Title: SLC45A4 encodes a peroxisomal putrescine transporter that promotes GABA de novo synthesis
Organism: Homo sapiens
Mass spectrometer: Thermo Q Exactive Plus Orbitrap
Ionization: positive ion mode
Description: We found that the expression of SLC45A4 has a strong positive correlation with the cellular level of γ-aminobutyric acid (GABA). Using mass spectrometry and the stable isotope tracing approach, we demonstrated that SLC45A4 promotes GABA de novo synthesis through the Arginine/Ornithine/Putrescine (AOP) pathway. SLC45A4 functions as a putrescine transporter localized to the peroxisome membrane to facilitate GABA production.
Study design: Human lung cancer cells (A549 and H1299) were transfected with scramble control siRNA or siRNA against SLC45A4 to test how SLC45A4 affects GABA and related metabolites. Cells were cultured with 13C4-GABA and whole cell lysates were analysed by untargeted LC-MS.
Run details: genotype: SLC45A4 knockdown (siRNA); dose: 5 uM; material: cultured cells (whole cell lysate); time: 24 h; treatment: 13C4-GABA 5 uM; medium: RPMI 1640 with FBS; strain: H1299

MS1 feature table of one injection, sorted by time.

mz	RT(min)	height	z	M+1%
441.113	6.97	4.2e4	-	-
473.090	6.97	4.1e4	-	-
219.017	6.98	1.0e5	-	-
193.116	6.98	5.9e4	-	-
177.105	6.99	6.3e4	-	-
139.988	7.00	5.1e4	-	-
100.087	7.00	1.0e5	-	-
226.072	7.00	8.7e4	-	-
202.994	7.00	6.8e4	-	-
173.128	7.00	3.9e4	-	-
205.993	7.00	3.5e4	-	-
208.990	7.01	1.3e5	-	-
176.996	7.01	5.0e4	-	-
237.944	7.01	4.1e4	-	-
322.990	7.02	9.8e4	-	-
179.995	7.02	3.8e4	-	-
181.133	7.02	3.6e4	-	-
473.090	7.02	3.3e4	-	-
334.018	7.02	5.7e4	-	-
571.070	7.02	4.2e4	-	-
300.004	7.02	4.0e4	-	-
116.071	7.03	2.1e5	-	-
407.064	7.03	1.1e5	-	-
102.034	7.03	7.9e4	-	-
243.045	7.03	3.8e4	-	-
215.223	7.03	3.5e4	-	-
235.012	7.03	3.1e4	-	-
154.005	7.03	1.9e5	-	-
227.069	7.03	1.1e5	-	-
455.019	7.03	1.1e5	-	-
332.039	7.03	1.1e5	-	-
183.032	7.03	1.0e5	-	-
142.006	7.03	4.4e4	-	-
327.851	7.03	3.7e4	-	-
80.989	7.03	3.4e4	-	-
106.087	7.04	2.2e5	-	-
323.039	7.04	1.5e5	1	21
185.046	7.04	9.5e4	-	-
159.016	7.04	4.8e4	-	-
244.066	7.04	4.4e4	-	-
